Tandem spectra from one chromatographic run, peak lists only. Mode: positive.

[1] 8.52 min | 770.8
Masse 46.9 Int. 182 | Masse 60.8 Int. 154 | Masse 91.7 Int. 128 | Masse 101.1 Int. 138 | Masse 112.9 Int. 108 | Masse 125.1 Int. 144 | Masse 134.0 Int. 120 | Masse 159.0 Int. 426 | Masse 227.0 Int. 1000 | Masse 227.0 Int. 136 | Masse 237.1 Int. 115 | Masse 238.1 Int. 126 | Masse 294.9 Int. 223 | Masse 320.9 Int. 120 | Masse 357.1 Int. 154 | Masse 362.9 Int. 195 | Masse 371.1 Int. 123 | Masse 378.3 Int. 120 | Masse 427.2 Int. 110 | Masse 439.1 Int. 131 | Masse 555.4 Int. 128 | Masse 612.4 Int. 123 | Masse 735.5 Int. 151 | Masse 745.4 Int. 115 | Masse 746.2 Int. 120 | Masse 767.7 Int. 115 | Masse 768.8 Int. 133 | Masse 770.6 Int. 120

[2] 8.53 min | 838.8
Masse 70.7 Int. 71 | Masse 135.0 Int. 83 | Masse 135.4 Int. 85 | Masse 159.0 Int. 258 | Masse 171.0 Int. 73 | Masse 175.0 Int. 78 | Masse 178.0 Int. 81 | Masse 179.8 Int. 85 | Masse 191.8 Int. 73 | Masse 199.9 Int. 80 | Masse 205.0 Int. 80 | Masse 226.9 Int. 1000 | Masse 232.9 Int. 86 | Masse 294.9 Int. 114 | Masse 362.9 Int. 247 | Masse 364.9 Int. 81 | Masse 376.4 Int. 86 | Masse 399.3 Int. 73 | Masse 430.9 Int. 144 | Masse 439.2 Int. 80 | Masse 487.2 Int. 95 | Masse 550.5 Int. 73 | Masse 629.6 Int. 76 | Masse 669.7 Int. 85 | Masse 701.5 Int. 76 | Masse 813.9 Int. 95 | Masse 837.1 Int. 73 | Masse 838.5 Int. 80

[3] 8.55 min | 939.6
Masse 135.0 Int. 84 | Masse 159.0 Int. 113 | Masse 165.1 Int. 86 | Masse 172.0 Int. 103 | Masse 186.9 Int. 82 | Masse 206.9 Int. 94 | Masse 219.2 Int. 90 | Masse 227.0 Int. 164 | Masse 237.1 Int. 99 | Masse 362.9 Int. 86 | Masse 383.3 Int. 96 | Masse 393.6 Int. 101 | Masse 399.2 Int. 84 | Masse 421.3 Int. 82 | Masse 425.3 Int. 88 | Masse 428.3 Int. 88 | Masse 431.9 Int. 86 | Masse 439.2 Int. 92 | Masse 457.3 Int. 86 | Masse 465.2 Int. 113 | Masse 557.5 Int. 96 | Masse 647.3 Int. 84 | Masse 653.8 Int. 90 | Masse 671.8 Int. 84 | Masse 723.7 Int. 109 | Masse 905.1 Int. 92 | Masse 939.3 Int. 92 | Masse 939.6 Int. 1000

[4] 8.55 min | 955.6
Masse 135.0 Int. 976 | Masse 159.0 Int. 476 | Masse 226.9 Int. 295 | Masse 227.0 Int. 295 | Masse 233.1 Int. 259 | Masse 279.6 Int. 325 | Masse 298.9 Int. 343 | Masse 302.2 Int. 253 | Masse 343.9 Int. 271 | Masse 344.1 Int. 349 | Masse 345.2 Int. 253 | Masse 362.8 Int. 253 | Masse 363.9 Int. 325 | Masse 371.2 Int. 277 | Masse 442.4 Int. 265 | Masse 448.0 Int. 337 | Masse 482.9 Int. 277 | Masse 502.9 Int. 319 | Masse 504.9 Int. 265 | Masse 535.4 Int. 247 | Masse 537.4 Int. 283 | Masse 586.5 Int. 283 | Masse 692.8 Int. 307 | Masse 855.1 Int. 265 | Masse 909.8 Int. 265 | Masse 946.7 Int. 277 | Masse 955.4 Int. 271 | Masse 955.6 Int. 1000

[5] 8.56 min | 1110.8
Masse 48.7 Int. 242 | Masse 147.6 Int. 182 | Masse 223.1 Int. 225 | Masse 226.9 Int. 1000 | Masse 228.0 Int. 169 | Masse 238.1 Int. 242 | Masse 277.2 Int. 186 | Masse 294.9 Int. 216 | Masse 301.2 Int. 169 | Masse 362.9 Int. 585 | Masse 372.2 Int. 178 | Masse 430.9 Int. 792 | Masse 431.9 Int. 169 | Masse 434.9 Int. 191 | Masse 498.9 Int. 398 | Masse 507.1 Int. 182 | Masse 542.8 Int. 182 | Masse 593.5 Int. 182 | Masse 634.9 Int. 182 | Masse 641.2 Int. 178 | Masse 710.8 Int. 191 | Masse 770.8 Int. 182 | Masse 792.8 Int. 169 | Masse 794.5 Int. 169 | Masse 811.8 Int. 178 | Masse 820.0 Int. 195 | Masse 997.4 Int. 191 | Masse 1110.5 Int. 208

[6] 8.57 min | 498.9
Masse 64.4 Int. 209 | Masse 68.7 Int. 194 | Masse 73.6 Int. 291 | Masse 91.0 Int. 228 | Masse 152.1 Int. 209 | Masse 159.0 Int. 1000 | Masse 162.9 Int. 131 | Masse 165.1 Int. 141 | Masse 184.9 Int. 286 | Masse 225.1 Int. 194 | Masse 227.0 Int. 622 | Masse 230.9 Int. 286 | Masse 245.1 Int. 238 | Masse 252.9 Int. 155 | Masse 253.1 Int. 117 | Masse 253.9 Int. 151 | Masse 267.2 Int. 117 | Masse 269.1 Int. 194 | Masse 397.3 Int. 136 | Masse 399.3 Int. 155 | Masse 448.4 Int. 170 | Masse 466.6 Int. 131 | Masse 496.3 Int. 131 | Masse 496.3 Int. 223 | Masse 496.8 Int. 233 | Masse 496.8 Int. 291 | Masse 497.3 Int. 165 | Masse 497.3 Int. 189

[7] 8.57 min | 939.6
Masse 171.1 Int. 224 | Masse 179.1 Int. 193 | Masse 195.1 Int. 184 | Masse 227.0 Int. 465 | Masse 257.1 Int. 228 | Masse 259.2 Int. 184 | Masse 259.9 Int. 224 | Masse 261.9 Int. 189 | Masse 278.2 Int. 224 | Masse 309.2 Int. 254 | Masse 352.9 Int. 228 | Masse 362.9 Int. 408 | Masse 362.9 Int. 281 | Masse 364.9 Int. 219 | Masse 373.0 Int. 224 | Masse 430.9 Int. 307 | Masse 461.9 Int. 237 | Masse 486.8 Int. 189 | Masse 507.1 Int. 189 | Masse 517.8 Int. 193 | Masse 573.2 Int. 206 | Masse 661.4 Int. 215 | Masse 663.4 Int. 202 | Masse 671.5 Int. 202 | Masse 702.8 Int. 193 | Masse 937.3 Int. 298 | Masse 937.5 Int. 202 | Masse 939.6 Int. 1000

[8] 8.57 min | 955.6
Masse 50.7 Int. 337 | Masse 124.1 Int. 282 | Masse 135.0 Int. 485 | Masse 159.0 Int. 454 | Masse 200.0 Int. 294 | Masse 216.9 Int. 270 | Masse 226.9 Int. 405 | Masse 265.1 Int. 319 | Masse 355.1 Int. 368 | Masse 392.9 Int. 282 | Masse 430.9 Int. 380 | Masse 431.9 Int. 251 | Masse 433.2 Int. 288 | Masse 467.2 Int. 270 | Masse 565.4 Int. 325 | Masse 573.8 Int. 301 | Masse 578.8 Int. 251 | Masse 588.0 Int. 258 | Masse 604.5 Int. 276 | Masse 612.5 Int. 251 | Masse 651.8 Int. 270 | Masse 674.5 Int. 270 | Masse 704.9 Int. 264 | Masse 714.2 Int. 307 | Masse 757.7 Int. 313 | Masse 775.6 Int. 429 | Masse 851.7 Int. 307 | Masse 955.6 Int. 1000

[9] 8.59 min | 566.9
Masse 47.5 Int. 165 | Masse 52.8 Int. 122 | Masse 72.8 Int. 143 | Masse 91.0 Int. 140 | Masse 149.1 Int. 134 | Masse 159.0 Int. 1000 | Masse 160.0 Int. 146 | Masse 162.9 Int. 293 | Masse 179.1 Int. 122 | Masse 186.8 Int. 162 | Masse 197.1 Int. 128 | Masse 226.9 Int. 723 | Masse 227.0 Int. 150 | Masse 227.1 Int. 159 | Masse 229.2 Int. 162 | Masse 230.9 Int. 134 | Masse 232.9 Int. 168 | Masse 233.1 Int. 125 | Masse 303.2 Int. 150 | Masse 326.8 Int. 128 | Masse 346.9 Int. 171 | Masse 439.1 Int. 131 | Masse 495.4 Int. 128 | Masse 505.3 Int. 159 | Masse 507.3 Int. 137 | Masse 532.9 Int. 128 | Masse 539.2 Int. 146 | Masse 563.4 Int. 128

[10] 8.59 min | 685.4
Masse 151.2 Int. 141 | Masse 159.0 Int. 132 | Masse 159.0 Int. 138 | Masse 189.0 Int. 187 | Masse 189.1 Int. 132 | Masse 227.0 Int. 193 | Masse 240.0 Int. 180 | Masse 318.5 Int. 164 | Masse 321.2 Int. 138 | Masse 363.5 Int. 148 | Masse 370.9 Int. 154 | Masse 413.3 Int. 138 | Masse 440.1 Int. 148 | Masse 545.9 Int. 132 | Masse 554.4 Int. 145 | Masse 581.5 Int. 132 | Masse 598.4 Int. 154 | Masse 601.1 Int. 235 | Masse 616.5 Int. 180 | Masse 624.8 Int. 170 | Masse 641.5 Int. 164 | Masse 663.5 Int. 148 | Masse 683.4 Int. 132 | Masse 683.5 Int. 193 | Masse 683.6 Int. 251 | Masse 685.4 Int. 1000 | Masse 685.5 Int. 154 | Masse 685.6 Int. 206

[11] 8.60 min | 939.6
Masse 68.4 Int. 406 | Masse 109.3 Int. 441 | Masse 144.0 Int. 459 | Masse 144.9 Int. 387 | Masse 159.0 Int. 1000 | Masse 163.0 Int. 441 | Masse 212.1 Int. 459 | Masse 227.0 Int. 549 | Masse 242.9 Int. 378 | Masse 271.0 Int. 396 | Masse 325.1 Int. 469 | Masse 341.0 Int. 432 | Masse 354.3 Int. 441 | Masse 429.3 Int. 423 | Masse 430.9 Int. 423 | Masse 439.3 Int. 432 | Masse 442.3 Int. 487 | Masse 443.3 Int. 378 | Masse 465.3 Int. 406 | Masse 549.8 Int. 414 | Masse 579.8 Int. 441 | Masse 661.4 Int. 532 | Masse 680.3 Int. 378 | Masse 694.7 Int. 567 | Masse 732.3 Int. 478 | Masse 868.9 Int. 378 | Masse 939.6 Int. 856 | Masse 939.7 Int. 514

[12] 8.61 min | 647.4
Masse 159.0 Int. 330 | Masse 162.9 Int. 240 | Masse 193.1 Int. 246 | Masse 213.1 Int. 257 | Masse 227.0 Int. 397 | Masse 227.1 Int. 268 | Masse 240.9 Int. 246 | Masse 252.9 Int. 246 | Masse 287.1 Int. 235 | Masse 312.9 Int. 341 | Masse 320.1 Int. 279 | Masse 355.1 Int. 251 | Masse 380.9 Int. 262 | Masse 396.3 Int. 335 | Masse 433.3 Int. 291 | Masse 447.3 Int. 257 | Masse 472.2 Int. 251 | Masse 572.8 Int. 268 | Masse 601.5 Int. 302 | Masse 612.4 Int. 268 | Masse 613.9 Int. 324 | Masse 616.4 Int. 240 | Masse 624.1 Int. 296 | Masse 644.4 Int. 291 | Masse 645.5 Int. 1000 | Masse 647.4 Int. 475 | Masse 647.5 Int. 536 | Masse 647.5 Int. 625

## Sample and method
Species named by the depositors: Actinomyces
Instrument: maXis
Study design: Fractions of extracts from 39 marine-derived actinomycete bacterial strains were analysed by LC-MS for natural product discovery. Solvent blanks are interspersed between samples. No experimental comparison is designed.
Study: ICBG Stuffs Upload
